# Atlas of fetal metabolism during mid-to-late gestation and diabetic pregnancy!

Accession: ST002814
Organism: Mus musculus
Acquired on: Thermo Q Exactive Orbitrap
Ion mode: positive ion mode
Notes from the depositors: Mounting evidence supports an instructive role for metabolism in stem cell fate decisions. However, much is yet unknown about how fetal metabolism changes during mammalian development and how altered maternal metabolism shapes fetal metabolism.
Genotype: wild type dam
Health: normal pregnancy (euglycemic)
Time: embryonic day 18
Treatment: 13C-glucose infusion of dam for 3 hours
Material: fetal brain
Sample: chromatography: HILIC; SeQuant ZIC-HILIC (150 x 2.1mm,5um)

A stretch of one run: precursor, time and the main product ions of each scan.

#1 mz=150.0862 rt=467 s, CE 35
85.0483 = 34
86.0516 = 100
87.0550 = 14
103.0587 = 14
104.0620 = 28
132.0566 = 46
133.0600 = 67
150.0859 = 5

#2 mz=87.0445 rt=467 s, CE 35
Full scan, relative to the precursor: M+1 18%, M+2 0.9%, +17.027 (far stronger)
69.0535 = 2
70.0375 = 35
87.0446 = 100

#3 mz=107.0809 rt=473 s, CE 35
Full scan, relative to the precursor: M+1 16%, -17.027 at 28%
61.0486 = 4
72.0443 = 18
89.0706 = 27
90.0546 = 100
107.0810 = 8

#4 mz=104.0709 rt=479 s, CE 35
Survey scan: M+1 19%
69.0342 = 18
86.0606 = 24
87.0446 = 100
104.0709 = 6

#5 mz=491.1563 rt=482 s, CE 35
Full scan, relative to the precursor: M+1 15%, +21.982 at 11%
86.0969 = 5
184.0734 = 100

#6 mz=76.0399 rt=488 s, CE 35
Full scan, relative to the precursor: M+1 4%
53.8083 = 3
56.4909 = 3
64.2941 = 3
70.6160 = 3
76.0400 = 100

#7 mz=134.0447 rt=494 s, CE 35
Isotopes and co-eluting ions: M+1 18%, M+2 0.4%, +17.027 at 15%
74.0243 = 100
88.0398 = 91
116.0345 = 17
134.0447 = 10

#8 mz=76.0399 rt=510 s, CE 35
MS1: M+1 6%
58.0660 = 50
58.5456 = 21
60.0280 = 24
64.6010 = 21
76.0401 = 100

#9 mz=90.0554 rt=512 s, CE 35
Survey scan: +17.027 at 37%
72.0814 = 100
77.1485 = 15

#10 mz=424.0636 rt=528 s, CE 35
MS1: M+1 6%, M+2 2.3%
142.0264 = 100

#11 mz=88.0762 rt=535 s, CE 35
50.7830 = 15
60.1845 = 13
62.7921 = 13
72.0814 = 100
81.6986 = 14

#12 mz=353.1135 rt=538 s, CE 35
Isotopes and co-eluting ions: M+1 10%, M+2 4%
212.0949 = 100

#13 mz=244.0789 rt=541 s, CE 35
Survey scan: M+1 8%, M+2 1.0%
203.0526 = 100

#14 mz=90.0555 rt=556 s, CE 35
52.4984 = 13
54.6577 = 16
66.7538 = 13
72.0815 = 100
90.0554 = 36

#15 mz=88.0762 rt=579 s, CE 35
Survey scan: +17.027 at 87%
52.2092 = 18
54.6882 = 15
61.1713 = 15
69.6244 = 15
72.0816 = 100
81.7603 = 18

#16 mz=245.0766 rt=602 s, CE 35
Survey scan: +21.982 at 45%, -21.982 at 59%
124.9517 = 61
125.1081 = 100
128.0709 = 67
131.9701 = 60
142.0326 = 68

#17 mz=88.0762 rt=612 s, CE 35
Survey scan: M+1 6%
52.5494 = 13
61.9283 = 14
72.0814 = 100

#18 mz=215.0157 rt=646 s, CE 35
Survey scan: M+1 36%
121.0404 = 13
121.9617 = 12
132.9982 = 12
215.0164 = 100

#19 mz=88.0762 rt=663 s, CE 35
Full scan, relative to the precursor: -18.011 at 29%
54.1425 = 21
57.3767 = 21
70.7960 = 20
71.2768 = 19
72.0816 = 100
74.7450 = 18

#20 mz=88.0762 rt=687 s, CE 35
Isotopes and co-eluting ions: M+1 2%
54.7116 = 17
58.4232 = 16
72.0814 = 100

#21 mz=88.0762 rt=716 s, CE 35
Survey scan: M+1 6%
56.2478 = 27
65.5370 = 28
72.0817 = 100
74.0969 = 31

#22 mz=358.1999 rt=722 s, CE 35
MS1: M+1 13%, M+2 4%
212.0950 = 100

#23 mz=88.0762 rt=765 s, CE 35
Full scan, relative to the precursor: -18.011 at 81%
57.1186 = 16
58.0660 = 17
72.0814 = 100
78.5966 = 17

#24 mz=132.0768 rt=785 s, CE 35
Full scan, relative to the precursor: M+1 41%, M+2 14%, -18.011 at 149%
68.8973 = 16
86.0609 = 21
86.0972 = 61
90.0555 = 100
132.0770 = 86

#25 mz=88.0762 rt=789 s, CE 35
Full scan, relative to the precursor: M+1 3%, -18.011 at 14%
72.0819 = 100
74.8364 = 18

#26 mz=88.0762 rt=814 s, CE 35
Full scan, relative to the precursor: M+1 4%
61.8895 = 20
72.0817 = 100
74.0289 = 21
76.9030 = 22

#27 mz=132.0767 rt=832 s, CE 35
86.0606 = 27
86.0970 = 97
90.0557 = 100
132.0773 = 93

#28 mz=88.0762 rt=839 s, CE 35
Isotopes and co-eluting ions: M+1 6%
56.2286 = 16
57.7531 = 18
72.0815 = 100
80.8642 = 18
83.3820 = 18

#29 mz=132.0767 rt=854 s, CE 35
86.0605 = 47
86.0971 = 53
90.0556 = 100
97.0889 = 29
132.0770 = 90

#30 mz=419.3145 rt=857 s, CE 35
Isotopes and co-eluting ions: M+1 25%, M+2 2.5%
57.0709 = 16
71.0862 = 58
85.1018 = 37
149.0234 = 100
